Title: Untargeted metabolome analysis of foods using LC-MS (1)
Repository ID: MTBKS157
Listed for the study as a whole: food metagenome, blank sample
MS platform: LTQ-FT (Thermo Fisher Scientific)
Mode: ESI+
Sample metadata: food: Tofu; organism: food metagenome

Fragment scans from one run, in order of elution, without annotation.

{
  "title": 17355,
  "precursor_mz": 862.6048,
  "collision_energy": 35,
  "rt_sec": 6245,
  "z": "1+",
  "peak_list": [[795.574, 100], [813.600, 76], [521.479, 49], [777.524, 28], [713.558, 28], [697.443, 27], [423.366, 23], [641.040, 20], [293.279, 20], [641.806, 18], [519.081, 18], [559.446, 17], [505.317, 17], [715.421, 16], [561.406, 16], [519.701, 15], [716.512, 14], [565.561, 14], [491.530, 13], [794.820, 11], [527.508, 11], [759.345, 9], [657.716, 9], [373.186, 9], [717.515, 8], [543.424, 8], [751.534, 8], [844.783, 8], [659.576, 8], [503.424, 7], [623.646, 7], [844.040, 6], [499.726, 6], [605.356, 6], [520.427, 6], [687.773, 6]]
}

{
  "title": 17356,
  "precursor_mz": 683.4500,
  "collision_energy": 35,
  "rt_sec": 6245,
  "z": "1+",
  "peak_list": [[373.275, 100], [317.296, 48], [333.284, 47], [389.246, 44], [655.597, 17], [374.164, 15], [635.333, 14], [390.325, 9], [656.626, 9], [585.329, 9], [334.380, 8], [571.466, 7], [391.422, 6], [665.642, 6], [318.347, 5], [666.817, 4], [617.479, 4], [649.287, 3], [493.343, 3]]
}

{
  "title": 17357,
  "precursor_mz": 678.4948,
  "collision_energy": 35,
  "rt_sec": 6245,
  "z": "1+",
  "peak_list": [[367.337, 100], [645.433, 95], [419.430, 64], [662.730, 53], [424.212, 39], [643.405, 39], [599.477, 39], [598.436, 32], [416.257, 28], [202.187, 28], [628.334, 26], [423.415, 25], [355.089, 22], [593.686, 18], [592.137, 15], [663.368, 14], [631.564, 13], [612.592, 12], [463.519, 11], [661.644, 9]]
}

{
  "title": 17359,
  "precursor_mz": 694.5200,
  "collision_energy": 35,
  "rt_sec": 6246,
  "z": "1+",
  "peak_list": [[644.441, 100], [645.521, 87], [545.426, 81], [627.449, 50], [663.521, 28], [544.821, 18], [609.537, 6], [351.181, 5], [662.716, 5], [626.443, 5], [367.331, 5], [546.716, 4], [547.588, 3], [528.496, 3], [505.370, 3], [676.985, 3]]
}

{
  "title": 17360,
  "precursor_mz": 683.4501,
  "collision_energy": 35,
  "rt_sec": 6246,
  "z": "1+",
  "peak_list": [[373.311, 100], [317.235, 54], [389.207, 53], [333.315, 47], [655.621, 20], [390.312, 14], [656.624, 14], [318.225, 13], [374.288, 13], [665.575, 12], [635.527, 11], [391.170, 9], [666.606, 7], [616.752, 6], [313.337, 5], [585.369, 5], [393.027, 5], [617.585, 5], [347.221, 5], [603.385, 4], [648.312, 4], [276.316, 4], [493.362, 4], [607.359, 4], [599.360, 4]]
}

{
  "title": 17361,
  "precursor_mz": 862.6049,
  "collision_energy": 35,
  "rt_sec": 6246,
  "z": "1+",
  "peak_list": [[795.592, 100], [521.301, 50], [813.483, 44], [505.377, 28], [715.613, 19], [812.526, 15], [659.683, 15], [844.446, 12], [713.365, 11], [518.999, 11], [519.614, 10], [527.355, 9], [545.374, 9], [553.175, 9], [423.213, 9], [794.772, 9], [641.313, 9], [691.691, 9], [501.475, 8], [831.530, 8], [702.004, 7], [625.294, 7], [681.682, 7], [690.835, 6], [701.362, 6], [367.398, 6], [675.663, 6], [294.295, 6], [777.223, 6], [522.640, 6], [561.170, 6], [564.437, 6], [767.563, 6], [830.412, 5], [717.486, 5], [753.609, 5]]
}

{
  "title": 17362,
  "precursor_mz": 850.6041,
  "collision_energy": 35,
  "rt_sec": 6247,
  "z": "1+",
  "peak_list": [[507.449, 100], [783.720, 68], [543.488, 56], [643.511, 55], [801.425, 45], [293.183, 44], [561.587, 34], [765.678, 21], [661.650, 20], [527.501, 20], [491.411, 19], [645.545, 17], [515.321, 17], [701.838, 16], [683.751, 15], [701.206, 15], [815.238, 14], [728.859, 13], [323.120, 13], [554.287, 12], [409.444, 12], [832.132, 12], [833.235, 11], [760.604, 11], [659.674, 11], [666.020, 11], [601.372, 11], [395.109, 10], [509.200, 10], [625.412, 10], [393.042, 10], [679.628, 10], [747.387, 10], [783.081, 9], [797.691, 8], [627.579, 8]]
}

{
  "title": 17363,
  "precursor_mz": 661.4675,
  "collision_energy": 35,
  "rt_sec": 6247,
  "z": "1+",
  "peak_list": [[643.357, 100], [467.469, 19], [642.566, 19], [594.089, 18], [644.131, 17], [477.372, 15], [491.560, 13], [599.641, 13], [561.375, 13], [405.134, 13], [527.568, 13], [545.414, 12], [296.886, 11], [625.679, 11], [543.481, 11], [427.336, 10], [612.167, 10], [598.310, 10], [422.702, 9], [629.839, 8], [605.397, 8], [324.345, 8], [603.638, 8], [380.110, 8], [349.257, 8], [624.876, 8], [539.053, 7], [517.407, 7], [644.863, 6], [343.190, 6], [577.414, 5], [443.764, 5], [531.078, 5], [325.075, 5], [602.500, 5], [483.328, 5]]
}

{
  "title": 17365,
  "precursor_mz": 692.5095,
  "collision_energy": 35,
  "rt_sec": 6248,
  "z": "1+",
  "peak_list": [[643.516, 100], [661.314, 6], [545.552, 4], [543.435, 3], [625.589, 3], [367.264, 3]]
}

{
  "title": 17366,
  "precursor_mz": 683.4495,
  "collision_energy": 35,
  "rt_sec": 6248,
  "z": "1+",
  "peak_list": [[373.292, 100], [317.292, 56], [389.281, 49], [333.274, 46], [334.354, 27], [390.388, 21], [635.721, 16], [635.041, 13], [655.396, 12], [666.582, 11], [318.172, 11], [374.294, 10], [656.501, 7], [640.420, 7], [585.325, 6], [349.287, 5], [522.497, 5], [599.439, 5], [667.336, 5], [480.545, 4], [598.252, 4], [620.700, 4], [571.816, 4], [509.511, 4], [508.606, 3]]
}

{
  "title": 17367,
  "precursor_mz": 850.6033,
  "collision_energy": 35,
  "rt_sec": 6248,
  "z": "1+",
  "peak_list": [[783.583, 100], [507.445, 96], [701.484, 91], [801.503, 90], [491.413, 65], [679.511, 58], [643.607, 53], [561.515, 50], [765.705, 45], [815.324, 38], [506.796, 31], [791.591, 27], [293.222, 26], [473.369, 25], [409.161, 24], [677.620, 23], [601.676, 23], [659.649, 21], [715.952, 20], [782.675, 20], [833.591, 17], [831.999, 17], [685.400, 17], [541.620, 16], [367.285, 16], [691.697, 16], [669.543, 15], [832.632, 15], [540.981, 13], [559.606, 13], [800.474, 13], [435.364, 13], [429.069, 13], [543.609, 12], [463.429, 12], [588.560, 12]]
}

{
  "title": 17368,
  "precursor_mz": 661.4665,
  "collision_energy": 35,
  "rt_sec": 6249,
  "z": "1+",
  "peak_list": [[643.633, 100], [601.600, 49], [625.715, 25], [489.305, 24], [603.564, 20], [391.312, 20], [451.300, 18], [543.199, 17], [612.017, 16], [398.953, 15], [493.542, 15], [295.143, 14], [450.268, 13], [630.589, 12], [367.203, 10], [591.566, 10], [619.187, 8], [240.055, 8], [500.549, 8], [569.786, 8], [485.583, 8], [353.435, 7], [355.416, 7], [626.409, 7], [616.005, 6], [456.512, 6], [343.153, 6], [605.242, 6], [594.254, 6], [283.128, 5], [484.319, 5], [585.635, 5], [491.726, 4], [389.415, 4], [573.844, 4], [473.455, 4]]
}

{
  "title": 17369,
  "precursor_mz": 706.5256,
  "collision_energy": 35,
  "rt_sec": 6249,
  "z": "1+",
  "peak_list": [[643.506, 100], [644.597, 91], [675.484, 7], [626.479, 6], [367.281, 5], [657.503, 5], [544.565, 4], [661.459, 4], [676.469, 4], [351.219, 4], [543.436, 4], [662.336, 4]]
}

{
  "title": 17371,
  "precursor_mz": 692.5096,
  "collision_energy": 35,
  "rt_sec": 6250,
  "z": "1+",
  "peak_list": [[643.472, 100], [625.436, 4], [661.290, 4], [543.510, 3], [367.305, 3], [545.492, 3]]
}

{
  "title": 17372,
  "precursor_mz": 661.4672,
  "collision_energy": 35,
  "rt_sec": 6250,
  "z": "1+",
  "peak_list": [[643.541, 100], [349.100, 16], [367.361, 15], [625.677, 15], [617.441, 13], [351.199, 11], [435.353, 11], [612.609, 11], [563.617, 9], [580.339, 8], [646.304, 7], [599.059, 7], [545.355, 7], [605.531, 7], [531.617, 7], [503.505, 6], [626.378, 6], [642.583, 6], [463.434, 6], [593.994, 5], [550.609, 5], [493.558, 5], [575.559, 5], [301.729, 5], [433.437, 4], [599.755, 4], [407.895, 4], [589.347, 4], [354.696, 4], [561.304, 4], [399.251, 4], [518.807, 4], [390.398, 4], [389.720, 4], [601.487, 3], [334.095, 3]]
}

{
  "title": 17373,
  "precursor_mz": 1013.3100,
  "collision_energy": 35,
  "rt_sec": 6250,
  "peak_list": [[719.466, 100], [683.490, 72], [701.707, 64], [717.769, 57], [685.669, 48], [700.497, 46], [682.741, 36], [699.593, 34], [684.583, 29], [429.253, 24], [911.777, 24], [577.309, 23], [702.706, 18], [704.941, 17], [787.583, 16], [925.935, 16], [503.869, 14], [857.999, 14], [995.661, 13], [686.626, 12], [669.597, 12], [942.673, 12], [527.567, 11], [963.123, 11], [985.292, 11], [879.982, 11], [886.288, 10], [682.056, 10], [591.789, 9], [888.552, 9], [305.191, 9], [739.589, 9], [887.776, 8], [668.654, 8], [967.882, 8], [675.979, 8]]
}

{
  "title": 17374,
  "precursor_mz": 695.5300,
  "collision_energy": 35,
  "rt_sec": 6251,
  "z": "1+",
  "peak_list": [[645.606, 100], [546.462, 77], [545.382, 73], [664.430, 70], [646.611, 68], [628.494, 51], [663.407, 40], [627.503, 33], [644.493, 12], [609.638, 6], [365.997, 5], [676.351, 5], [527.583, 5], [383.285, 5], [351.427, 5], [578.192, 5], [677.573, 4], [466.950, 4], [352.404, 4], [520.828, 4], [350.144, 4], [591.459, 4], [551.186, 4], [554.556, 4], [659.681, 4], [548.432, 4], [353.299, 4], [439.388, 3], [549.395, 3], [547.547, 3], [576.986, 3]]
}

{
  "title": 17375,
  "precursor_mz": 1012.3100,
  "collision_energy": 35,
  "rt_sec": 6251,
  "peak_list": [[699.695, 100], [701.048, 33], [681.598, 32], [590.777, 29], [717.702, 26], [925.596, 25], [683.720, 24], [835.729, 23], [884.104, 21], [341.345, 17], [911.655, 15], [855.896, 15], [718.473, 13], [948.216, 12], [444.986, 11], [701.812, 10], [702.693, 10], [573.544, 10], [883.402, 9], [897.452, 8], [642.136, 8], [650.616, 8], [871.863, 8], [686.204, 8], [859.885, 8], [884.749, 7], [429.185, 7], [924.687, 7], [630.553, 7], [567.364, 7], [686.971, 6], [935.696, 6], [943.341, 6], [769.481, 6], [881.936, 6], [993.936, 5]]
}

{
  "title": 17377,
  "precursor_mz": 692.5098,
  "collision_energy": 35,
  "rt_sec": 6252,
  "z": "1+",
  "peak_list": [[643.470, 100], [543.400, 5], [661.427, 4], [367.303, 3], [625.511, 3]]
}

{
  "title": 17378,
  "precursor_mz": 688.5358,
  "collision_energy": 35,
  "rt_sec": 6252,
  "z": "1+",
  "peak_list": [[603.495, 100], [621.373, 88], [507.483, 54], [467.505, 31], [313.211, 26], [351.117, 24], [639.327, 20], [563.256, 17], [671.375, 15], [365.202, 14], [670.521, 11], [585.378, 10], [567.415, 8], [347.069, 8], [505.717, 7], [352.416, 7], [273.092, 6], [657.322, 6], [515.563, 6], [575.417, 6], [669.610, 5], [625.639, 5], [545.602, 5], [530.613, 5], [210.960, 5], [521.331, 5], [544.762, 4], [523.171, 4], [549.530, 4], [535.500, 4], [553.071, 4], [604.111, 4], [555.306, 4], [484.234, 4], [489.061, 4], [588.524, 4]]
}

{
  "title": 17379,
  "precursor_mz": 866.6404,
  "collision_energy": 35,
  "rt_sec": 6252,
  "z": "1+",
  "peak_list": [[505.441, 100], [699.629, 87], [849.122, 82], [423.316, 74], [781.573, 72], [813.380, 57], [545.337, 52], [799.011, 51], [641.628, 49], [677.362, 46], [701.166, 44], [817.282, 40], [561.469, 39], [685.569, 38], [663.571, 36], [717.472, 33], [681.651, 33], [671.850, 32], [799.805, 30], [777.680, 29], [785.345, 29], [559.215, 27], [778.479, 27], [627.482, 26], [749.626, 25], [446.836, 24], [430.023, 23], [736.593, 22], [507.176, 22], [471.463, 21], [615.485, 21], [745.400, 21], [657.779, 20], [522.435, 20], [654.060, 20], [675.480, 17]]
}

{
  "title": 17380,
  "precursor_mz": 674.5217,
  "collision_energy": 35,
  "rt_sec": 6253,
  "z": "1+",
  "peak_list": [[625.314, 100], [656.174, 88], [603.592, 57], [620.965, 42], [321.290, 41], [597.564, 31], [636.896, 30], [607.163, 29], [482.750, 24], [657.564, 22], [501.380, 21], [579.355, 20], [656.936, 20], [608.668, 19], [639.779, 18], [589.317, 17], [563.498, 15], [489.352, 15], [568.540, 13], [341.403, 12], [562.874, 11], [614.669, 11], [539.275, 10], [643.377, 8], [621.681, 8], [467.322, 8], [507.318, 6], [574.484, 5]]
}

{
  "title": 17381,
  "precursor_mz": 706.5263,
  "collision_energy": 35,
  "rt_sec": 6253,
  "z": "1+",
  "peak_list": [[643.482, 100], [644.594, 74], [367.336, 6], [625.547, 5], [543.578, 5], [675.518, 5], [545.436, 4], [661.291, 4], [662.161, 3], [689.545, 3]]
}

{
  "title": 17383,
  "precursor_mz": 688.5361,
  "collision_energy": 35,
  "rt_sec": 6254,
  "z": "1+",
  "peak_list": [[621.367, 100], [603.548, 76], [507.426, 40], [467.371, 35], [313.351, 20], [639.318, 14], [585.535, 13], [351.202, 13], [365.413, 12], [671.279, 12], [391.389, 8], [335.272, 7], [670.251, 7], [545.424, 6], [407.390, 6], [563.542, 5], [567.222, 5], [521.518, 5], [483.432, 4], [584.896, 4], [505.236, 4], [291.283, 4], [352.190, 4], [602.794, 4], [227.053, 3], [309.352, 3], [657.298, 3], [605.652, 3]]
}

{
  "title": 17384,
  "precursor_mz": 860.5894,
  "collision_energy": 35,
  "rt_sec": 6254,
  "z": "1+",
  "peak_list": [[811.527, 100], [657.620, 53], [521.428, 44], [519.378, 28], [793.685, 27], [293.357, 13], [291.217, 11], [829.318, 7], [693.222, 6], [687.644, 6], [792.971, 6], [691.646, 5], [639.522, 5], [517.440, 5], [843.800, 5], [547.626, 5], [825.647, 5], [577.716, 4], [564.859, 4], [686.527, 4], [273.289, 4]]
}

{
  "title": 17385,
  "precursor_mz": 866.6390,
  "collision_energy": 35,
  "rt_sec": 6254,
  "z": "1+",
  "peak_list": [[505.344, 100], [799.569, 90], [699.514, 64], [677.313, 61], [817.348, 47], [717.421, 44], [681.506, 42], [545.373, 39], [383.118, 31], [527.470, 23], [522.174, 22], [798.467, 22], [831.820, 21], [627.499, 17], [849.542, 16], [423.446, 16], [685.092, 16], [781.387, 14], [691.216, 14], [806.565, 13], [769.244, 12], [762.205, 12], [599.315, 11], [448.380, 11], [522.925, 11], [433.498, 11], [675.529, 11], [641.385, 10], [698.721, 10], [795.535, 10], [685.737, 10], [700.646, 10], [830.797, 10], [381.428, 10], [655.709, 10], [351.356, 10]]
}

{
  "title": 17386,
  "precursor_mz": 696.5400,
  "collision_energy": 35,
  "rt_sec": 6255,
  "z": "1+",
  "peak_list": [[629.489, 100], [611.555, 50], [647.537, 39], [547.470, 34], [531.440, 25], [665.297, 19], [646.583, 15], [661.324, 13], [632.556, 12], [571.587, 11], [678.310, 11], [491.523, 11], [553.667, 11], [432.808, 10], [664.162, 9], [507.377, 8], [529.591, 7], [403.737, 6], [515.498, 5], [520.515, 5], [525.534, 5], [352.864, 5], [383.358, 5], [440.383, 5], [678.982, 4], [593.201, 4], [645.508, 4], [269.246, 4], [502.220, 4], [579.500, 3], [653.489, 3], [609.739, 3], [335.118, 3], [345.317, 3], [513.724, 3], [472.554, 3]]
}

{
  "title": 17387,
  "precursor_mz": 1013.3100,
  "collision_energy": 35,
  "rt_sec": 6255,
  "peak_list": [[701.615, 100], [685.622, 68], [717.531, 60], [700.709, 55], [719.675, 42], [684.618, 39], [683.525, 39], [718.524, 34], [994.854, 31], [703.735, 30], [913.875, 25], [702.641, 24], [686.490, 24], [677.549, 23], [928.004, 23], [951.884, 22], [682.694, 22], [371.861, 19], [945.440, 18], [847.341, 18], [963.385, 18], [445.003, 18], [899.785, 17], [946.849, 16], [901.687, 15], [891.342, 14], [950.947, 13], [995.822, 13], [977.850, 13], [391.747, 13], [341.005, 13], [513.782, 13], [669.891, 12], [856.877, 11], [725.921, 10], [630.730, 10]]
}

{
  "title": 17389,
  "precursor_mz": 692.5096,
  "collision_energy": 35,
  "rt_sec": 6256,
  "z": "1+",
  "peak_list": [[644.631, 100], [643.628, 77], [662.335, 7], [626.257, 5], [367.384, 4], [544.389, 3]]
}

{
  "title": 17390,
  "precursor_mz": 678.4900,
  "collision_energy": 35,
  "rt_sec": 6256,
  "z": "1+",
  "peak_list": [[423.331, 100], [643.570, 89], [661.003, 80], [593.473, 79], [367.364, 65], [611.377, 35], [661.685, 22], [642.917, 20], [365.272, 18], [507.561, 17], [576.579, 14], [660.032, 13], [627.868, 13], [629.362, 12], [616.630, 11], [625.455, 11], [647.885, 11], [633.218, 10], [615.593, 10], [476.292, 9], [591.551, 9], [366.265, 9], [628.662, 9], [381.357, 9], [439.264, 8], [377.449, 7], [579.552, 7], [506.335, 7], [290.128, 7], [563.647, 7], [403.447, 6], [473.427, 6], [545.572, 6], [455.324, 6], [621.792, 6], [513.585, 6]]
}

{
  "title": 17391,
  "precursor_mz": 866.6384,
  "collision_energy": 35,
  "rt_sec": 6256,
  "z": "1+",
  "peak_list": [[505.413, 100], [699.501, 94], [527.411, 58], [545.522, 58], [423.487, 42], [817.252, 41], [781.595, 40], [799.655, 36], [681.512, 36], [798.701, 30], [717.434, 26], [831.432, 23], [848.233, 23], [798.021, 23], [627.492, 22], [522.501, 22], [445.294, 21], [521.392, 21], [659.337, 21], [599.691, 18], [383.266, 17], [849.564, 17], [816.107, 16], [667.384, 15], [748.795, 15], [405.304, 15], [785.633, 15], [508.434, 14], [617.537, 14], [529.405, 14], [645.528, 13], [523.466, 13], [407.376, 12], [559.223, 12], [295.190, 11], [425.704, 11]]
}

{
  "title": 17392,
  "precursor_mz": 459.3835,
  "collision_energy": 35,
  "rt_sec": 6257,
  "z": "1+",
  "peak_list": [[441.101, 100], [403.309, 84], [255.199, 53], [209.038, 51], [442.066, 25], [410.069, 22], [444.450, 22], [253.069, 21], [342.415, 20], [359.122, 17], [401.087, 17], [428.361, 15], [423.460, 14], [371.114, 14], [431.210, 14], [396.332, 13], [397.962, 13], [399.189, 13], [427.090, 12], [388.970, 11], [207.766, 11], [319.088, 10], [392.181, 10], [425.711, 10], [290.706, 10], [221.172, 9], [284.124, 9], [375.144, 8], [225.170, 7], [311.343, 6], [345.222, 6], [238.187, 6], [432.214, 6], [300.904, 6], [364.413, 6], [333.777, 6]]
}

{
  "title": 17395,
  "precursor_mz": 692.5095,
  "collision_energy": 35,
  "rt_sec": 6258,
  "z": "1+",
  "peak_list": [[643.506, 100], [644.499, 99], [625.522, 6], [626.631, 5], [367.282, 4], [661.330, 4], [662.310, 4], [544.383, 3]]
}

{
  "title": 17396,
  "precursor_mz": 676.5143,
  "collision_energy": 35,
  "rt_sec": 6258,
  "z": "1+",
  "peak_list": [[661.214, 100], [643.428, 88], [423.381, 78], [367.354, 47], [629.375, 38], [593.488, 29], [611.550, 18], [625.528, 18], [647.522, 15], [397.359, 15], [507.343, 14], [610.456, 12], [628.310, 8], [546.673, 8], [449.478, 8], [659.525, 7], [365.386, 7], [621.308, 7], [535.400, 6], [353.278, 6], [505.560, 6], [549.435, 5], [543.421, 5], [619.610, 5], [430.391, 5], [494.835, 5], [632.479, 5], [291.274, 5], [591.661, 4], [477.939, 4], [281.180, 4], [517.466, 4], [615.017, 4], [381.419, 4], [515.366, 4], [616.852, 4]]
}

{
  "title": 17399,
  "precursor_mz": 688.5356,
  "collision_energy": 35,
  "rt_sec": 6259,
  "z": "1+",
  "peak_list": [[621.456, 100], [603.651, 87], [507.589, 61], [467.411, 50], [671.392, 18], [639.490, 18], [607.627, 12], [391.408, 11], [563.146, 11], [585.490, 10], [407.438, 10], [544.947, 9], [489.355, 8], [602.972, 8], [587.994, 8], [670.294, 7], [638.761, 7], [545.599, 7], [347.349, 7], [657.045, 6], [567.035, 5], [352.376, 5], [269.262, 5], [365.298, 4], [393.441, 4], [652.447, 3], [515.395, 3], [392.350, 3], [573.304, 3], [553.500, 3], [533.554, 3], [273.240, 3]]
}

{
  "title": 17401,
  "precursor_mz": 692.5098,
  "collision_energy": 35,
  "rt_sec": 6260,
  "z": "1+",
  "peak_list": [[644.488, 100], [643.548, 85], [626.487, 7], [543.357, 6], [544.333, 5], [662.429, 5], [661.387, 4]]
}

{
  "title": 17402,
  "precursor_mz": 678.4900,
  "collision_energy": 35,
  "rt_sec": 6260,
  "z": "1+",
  "peak_list": [[643.373, 100], [423.403, 81], [593.571, 67], [367.167, 59], [661.442, 41], [660.766, 21], [519.547, 20], [421.348, 19], [496.392, 19], [629.585, 15], [659.627, 15], [619.616, 14], [365.210, 13], [505.269, 13], [507.384, 12], [466.306, 11], [380.254, 11], [594.246, 9], [547.841, 9], [628.519, 9], [506.378, 9], [610.572, 9], [262.931, 8], [617.255, 8], [647.760, 8], [504.463, 8], [527.545, 8], [611.708, 8], [644.021, 7], [358.357, 7], [503.510, 7], [351.069, 7], [615.339, 6], [543.480, 6], [335.333, 5], [456.196, 5]]
}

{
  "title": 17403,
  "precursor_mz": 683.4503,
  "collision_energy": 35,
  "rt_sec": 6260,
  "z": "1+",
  "peak_list": [[373.308, 100], [389.378, 66], [317.236, 58], [665.517, 29], [333.322, 23], [666.649, 23], [493.341, 19], [390.282, 18], [633.443, 17], [507.399, 14], [655.510, 11], [648.411, 11], [651.331, 10], [494.438, 9], [584.772, 8], [583.448, 8], [331.070, 7], [387.394, 6], [374.352, 6], [547.492, 6], [446.429, 6], [558.824, 6], [531.373, 6], [325.306, 5], [369.273, 5], [573.567, 5], [577.918, 5], [342.391, 5], [634.775, 5], [508.737, 5], [367.434, 5], [476.486, 5], [599.254, 4], [349.146, 4], [430.509, 4], [411.173, 4]]
}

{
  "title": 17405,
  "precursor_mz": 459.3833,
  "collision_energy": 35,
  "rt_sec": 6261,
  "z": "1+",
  "peak_list": [[186.187, 100], [325.061, 73], [403.321, 66], [356.096, 63], [428.456, 62], [346.250, 53], [392.438, 49], [441.204, 46], [343.207, 38], [337.256, 35], [242.828, 31], [426.977, 30], [192.244, 25], [183.042, 23], [241.145, 21], [397.315, 20], [395.222, 19], [256.216, 17], [401.465, 16], [270.291, 16], [323.086, 15], [371.280, 13], [255.139, 12], [233.217, 12], [375.835, 11], [310.379, 10], [212.046, 10], [391.024, 9], [421.104, 8], [170.123, 7]]
}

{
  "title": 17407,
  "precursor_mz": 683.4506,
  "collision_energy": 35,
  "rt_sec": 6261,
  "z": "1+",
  "peak_list": [[373.245, 100], [317.251, 66], [389.313, 62], [333.322, 31], [665.749, 27], [655.670, 20], [583.595, 14], [507.467, 14], [508.377, 13], [553.801, 9], [647.449, 9], [633.498, 9], [413.205, 8], [597.458, 7], [451.473, 7], [605.622, 7], [387.408, 7], [493.511, 6], [567.500, 6], [666.700, 5], [636.827, 5], [548.485, 5], [501.688, 5], [267.013, 5], [446.372, 4], [561.546, 4], [627.721, 4], [620.748, 4], [645.666, 4], [630.587, 4], [373.936, 4], [475.764, 4], [542.412, 4], [419.466, 4], [592.395, 4], [634.291, 3]]
}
